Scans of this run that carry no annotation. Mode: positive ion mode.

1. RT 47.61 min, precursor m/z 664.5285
strong (>30%): 184.0302
medium (5-30%): 327.2393 345.2599 621.4877 646.8265 647.7612
weak (<5%): 185.0171 482.4559

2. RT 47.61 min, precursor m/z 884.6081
strong (>30%): 884.6075
medium (5-30%): 184.0731 722.5533
weak (<5%): 365.1071 723.5582

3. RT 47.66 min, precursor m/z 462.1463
strong (>30%): 342.0175 359.0293 360.0283
medium (5-30%): 149.0447 150.0437 225.0404 226.0443 341.0181 430.0881
weak (<5%): 123.0307 141.8540 145.0693 196.1508 245.1351

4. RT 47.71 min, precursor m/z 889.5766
strong (>30%): 629.6128 647.7356 871.6780
medium (5-30%): 298.9643 605.3226 609.3145 627.6848 628.6266 633.6257 690.7113 728.5729 802.5568 803.8569 813.6228

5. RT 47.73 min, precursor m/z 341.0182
strong (>30%): 324.9864 341.0177

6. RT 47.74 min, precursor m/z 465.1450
strong (>30%): 343.0142 344.0154 361.0265 362.0264 432.0866
medium (5-30%): 92.9261 100.8643 149.0450 150.0439 151.0424 225.0509 324.9743 342.0220 360.0277

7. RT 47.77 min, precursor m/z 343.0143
strong (>30%): 326.9659 343.0187
medium (5-30%): 328.0179
weak (<5%): 326.0446

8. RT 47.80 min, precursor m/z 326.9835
strong (>30%): 326.9845
weak (<5%): 98.9842 310.9630 311.9600

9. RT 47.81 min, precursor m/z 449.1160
strong (>30%): 343.0176 345.0128 361.0265 362.0266 363.0243
medium (5-30%): 149.0445 150.0258 151.0414 324.9741 325.9877 341.0013 344.0143 360.0248 433.0856

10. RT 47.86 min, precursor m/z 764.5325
strong (>30%): 183.9731 666.5161
medium (5-30%): 509.3855 577.6486 579.6245 581.5623 624.6449 705.6698 746.7556
weak (<5%): 677.6068

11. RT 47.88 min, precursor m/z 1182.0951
strong (>30%): 697.8589 701.1760 1121.8893 1164.9340
medium (5-30%): 238.8138 528.2729 609.2693 672.9440 753.6411 900.3031 958.5760 1149.4880 1167.0173

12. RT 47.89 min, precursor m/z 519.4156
strong (>30%): 431.4513 458.4815 501.3228 503.2490 504.2385
medium (5-30%): 264.2313 265.2633 282.1736 350.4290 406.3007 415.0826 447.3929 460.5270 463.1043

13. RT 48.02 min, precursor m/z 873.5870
strong (>30%): 184.0729 283.0186
medium (5-30%): 120.9662 222.0132 591.5345
weak (<5%): 324.9714 381.4178

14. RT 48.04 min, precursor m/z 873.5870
strong (>30%): 283.0150 855.5375
medium (5-30%): 453.1111 613.5276 652.6800 711.9502 729.6870 753.4191 775.5973 786.3689 828.4388 847.1018 854.5813 859.5393

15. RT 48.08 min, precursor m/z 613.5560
strong (>30%): 225.1653 281.1873 297.2585 371.2546 373.4108 557.3918
medium (5-30%): 169.1261 263.2679 327.2693 356.0696 357.0098 358.0077 556.2659 595.7847

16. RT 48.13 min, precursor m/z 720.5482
strong (>30%): 183.9816 185.0551
medium (5-30%): 185.9918 596.5038
weak (<5%): 701.8256

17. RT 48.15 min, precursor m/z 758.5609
strong (>30%): 184.0073
medium (5-30%): 184.9801 185.9905

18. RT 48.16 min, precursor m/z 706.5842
strong (>30%): 184.0322 185.0449 186.0429
medium (5-30%): 688.6871

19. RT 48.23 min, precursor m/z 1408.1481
strong (>30%): 703.6041 704.6001 705.5838 886.6703 887.6830 888.6698
weak (<5%): 718.6376

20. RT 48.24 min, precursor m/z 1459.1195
strong (>30%): 703.5886 756.5460 939.5968
medium (5-30%): 770.5465

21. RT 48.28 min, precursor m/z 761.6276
strong (>30%): 183.9836 663.4492 703.5896
medium (5-30%): 184.9198 506.0544 576.4207 577.1479 578.5125 743.5581
weak (<5%): 522.3630 604.7681 702.3822

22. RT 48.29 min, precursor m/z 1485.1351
strong (>30%): 703.5890 782.6152 965.6750
medium (5-30%): 780.6775 781.6334 796.6021 963.6001 964.7676
weak (<5%): 704.6346

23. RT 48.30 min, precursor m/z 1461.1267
strong (>30%): 703.6357 704.7087 756.6079 757.6080 939.6382 940.6824 941.6499
medium (5-30%): 705.6953 758.6522 770.6058 771.6754 772.6608

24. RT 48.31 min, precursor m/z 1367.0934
strong (>30%): 664.5593 703.5974 847.5995
medium (5-30%): 678.6774 886.7598
weak (<5%): 717.5864

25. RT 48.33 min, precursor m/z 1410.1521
strong (>30%): 184.0729
medium (5-30%): 185.0766 186.0773
weak (<5%): 124.9998

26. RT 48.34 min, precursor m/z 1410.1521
strong (>30%): 703.6647 704.6616 705.6266 706.6155 887.6923 888.6707 889.6814 890.7731
medium (5-30%): 707.6158 720.6564 886.6891

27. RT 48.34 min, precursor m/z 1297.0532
strong (>30%): 104.1070 184.0729
medium (5-30%): 594.4844
weak (<5%): 124.9997

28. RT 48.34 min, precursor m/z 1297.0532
strong (>30%): 703.6914 777.4102
medium (5-30%): 392.2500 594.5714 608.7036 639.9464 685.5497 732.4785 969.4150 1041.5614 1087.4397 1126.7190 1135.6650

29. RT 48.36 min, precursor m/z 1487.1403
strong (>30%): 184.0732
medium (5-30%): 124.9999 185.0769

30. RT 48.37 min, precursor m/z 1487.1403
strong (>30%): 703.6121 704.6348 782.6595 783.6066 965.6460 966.6578
medium (5-30%): 705.6759 784.5684 796.6091 797.5803 967.6622

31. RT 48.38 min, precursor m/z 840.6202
strong (>30%): 183.9714 627.7365 655.4330 781.5667 822.5994 823.5889
medium (5-30%): 298.8340 481.4500 508.3533 562.4600 678.0188 731.4492 794.4062 805.0059

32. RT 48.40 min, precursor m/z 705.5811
strong (>30%): 184.0730
medium (5-30%): 185.0766 186.0773

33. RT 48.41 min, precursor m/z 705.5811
strong (>30%): 184.0181 185.0180
medium (5-30%): 186.0351 687.6014

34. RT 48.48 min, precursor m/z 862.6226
strong (>30%): 677.5685 844.6334
medium (5-30%): 520.6194 803.5421
weak (<5%): 682.4932

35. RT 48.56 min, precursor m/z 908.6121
strong (>30%): 849.3586
medium (5-30%): 328.9243 329.9751 388.0624 389.0311 390.0918 708.5027 717.6580 725.4803 726.5613 850.3602 852.5758 890.3938
weak (<5%): 505.2793

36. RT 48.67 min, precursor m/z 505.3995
strong (>30%): 176.0988 283.3010 341.0326
medium (5-30%): 489.0948

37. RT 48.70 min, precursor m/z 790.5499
strong (>30%): 605.5619
medium (5-30%): 184.0477 603.5770 604.5442 692.4996
weak (<5%): 772.7083

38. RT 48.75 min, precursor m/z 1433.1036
strong (>30%): 703.5886 730.5542 913.5824
medium (5-30%): 744.6659

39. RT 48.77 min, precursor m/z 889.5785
strong (>30%): 629.6099 871.6899
medium (5-30%): 509.7033 583.4974 605.7119 706.5333 804.8103 815.4529 826.6517 829.3668 830.6068
weak (<5%): 797.6721

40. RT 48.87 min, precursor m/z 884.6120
strong (>30%): 184.0513 627.6614 824.5575 825.8290 866.7452 867.5931
medium (5-30%): 219.0088 257.9368 542.4312 760.4257 783.6381 787.4270 792.0562 797.7919

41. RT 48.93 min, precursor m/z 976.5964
strong (>30%): 716.4397 782.6456
medium (5-30%): 567.3616 618.3944 674.3751 675.6060 677.5750 706.4100 721.6105 785.3591 873.3447 958.0128 958.8733 967.3893

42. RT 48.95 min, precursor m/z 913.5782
strong (>30%): 184.0728 283.0182 341.3043
medium (5-30%): 271.2401 284.0218 285.0228 295.2419 313.2515 369.2776 631.5530 653.5445
weak (<5%): 159.1174 630.5313 725.6393

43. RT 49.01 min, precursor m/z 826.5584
strong (>30%): 826.5621
medium (5-30%): 184.0119 508.4807 544.6161 566.9771 627.6349 682.4695 728.4930 766.6426 770.5519 771.3879 788.9976 809.4690 823.4635

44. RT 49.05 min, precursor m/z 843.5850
strong (>30%): 184.0729 264.2682 661.4238
medium (5-30%): 222.0127 282.2798
weak (<5%): 116.0710 252.2664 504.5091

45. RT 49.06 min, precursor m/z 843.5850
strong (>30%): 502.7368 520.7125 661.6000
medium (5-30%): 184.0209 502.0702 504.9199 662.5920 664.8226 682.3025 785.4517 786.5637 803.5278 826.6150 827.5331

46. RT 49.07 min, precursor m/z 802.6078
strong (>30%): 184.0846 661.5643 743.6525 744.5964 784.5802 799.7308
medium (5-30%): 461.3952 496.4431 520.2124 533.6227 535.4069 546.2789 724.3860 791.3992

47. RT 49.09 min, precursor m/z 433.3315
strong (>30%): 255.2004 346.0650 351.3574 377.3189 416.1179
medium (5-30%): 279.2016 397.4228

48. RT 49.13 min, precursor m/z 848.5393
strong (>30%): 221.8976 649.4866 747.5085
medium (5-30%): 627.5353

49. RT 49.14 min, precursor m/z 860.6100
strong (>30%): 184.0730 207.9978
medium (5-30%): 185.0767 262.0501 283.0185 675.5316
weak (<5%): 120.9661 653.5455

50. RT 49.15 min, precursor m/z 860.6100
strong (>30%): 653.6094 675.5245 762.5297 773.5729
medium (5-30%): 184.9204 207.9585 283.0841 524.4034 601.7850 759.7593 801.6411 815.8441 830.5496 842.3373

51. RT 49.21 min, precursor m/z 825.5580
strong (>30%): 459.2120 487.2774
medium (5-30%): 221.9179 339.2712 367.2831 724.6193 807.5078

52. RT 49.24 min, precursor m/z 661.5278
strong (>30%): 661.5344
medium (5-30%): 520.6021 605.5266 618.0231 643.4618 646.1173 654.1843
weak (<5%): 267.3011 277.1712

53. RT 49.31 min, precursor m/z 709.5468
strong (>30%): 184.0731 185.0767
medium (5-30%): 124.9998 186.0774
weak (<5%): 187.0809

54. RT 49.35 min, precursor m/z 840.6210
strong (>30%): 184.0160 237.9756 655.6159 739.5676
medium (5-30%): 641.4714 654.7858 697.4760 699.7653 721.7618 748.7844 781.6281 784.5171 822.6588 840.6096

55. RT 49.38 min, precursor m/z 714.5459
strong (>30%): 184.0360
medium (5-30%): 373.2151 375.1516 573.6085 671.5790

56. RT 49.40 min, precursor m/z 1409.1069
strong (>30%): 703.5551 706.5076 889.5891
medium (5-30%): 720.6293
weak (<5%): 704.5502

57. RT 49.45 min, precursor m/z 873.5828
strong (>30%): 184.0730 283.0180
medium (5-30%): 124.0002 185.0771 187.1332 188.1975 283.2620 299.7642 308.7786 323.7280 444.2967 652.3834 729.0046 758.0155

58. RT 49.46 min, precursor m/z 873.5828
strong (>30%): 283.1095 591.6246 613.5698 855.6080
medium (5-30%): 284.2011 284.9394 589.6440 630.5540 631.6258 688.5565 732.6970 775.6377 786.4928 814.6527

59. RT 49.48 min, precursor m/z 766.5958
strong (>30%): 184.0730
medium (5-30%): 146.9817 185.0765 583.4704 625.5101 668.4589
weak (<5%): 340.2921 561.4866

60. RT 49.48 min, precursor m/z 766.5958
strong (>30%): 625.5016 668.5183 707.4554
medium (5-30%): 184.1222 583.4940 624.6783 708.6288 748.4761
weak (<5%): 623.5889

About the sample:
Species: Homo sapiens
Instrument: LTQ Orbitrap Velos
Study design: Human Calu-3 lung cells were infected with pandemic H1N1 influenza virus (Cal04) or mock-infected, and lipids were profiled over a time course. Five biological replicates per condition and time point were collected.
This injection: strain: Calu-3; extract: MPLEx chloroform/methanol, organic phase (lipids); treatment: pandemic H1N1 influenza virus (Cal04); material: cultured lung cells, lipid extract; method: lipidomics LC-MS/MS, positive mode, C18 column, LTQ Orbitrap Velos; time: 12 h
Dataset: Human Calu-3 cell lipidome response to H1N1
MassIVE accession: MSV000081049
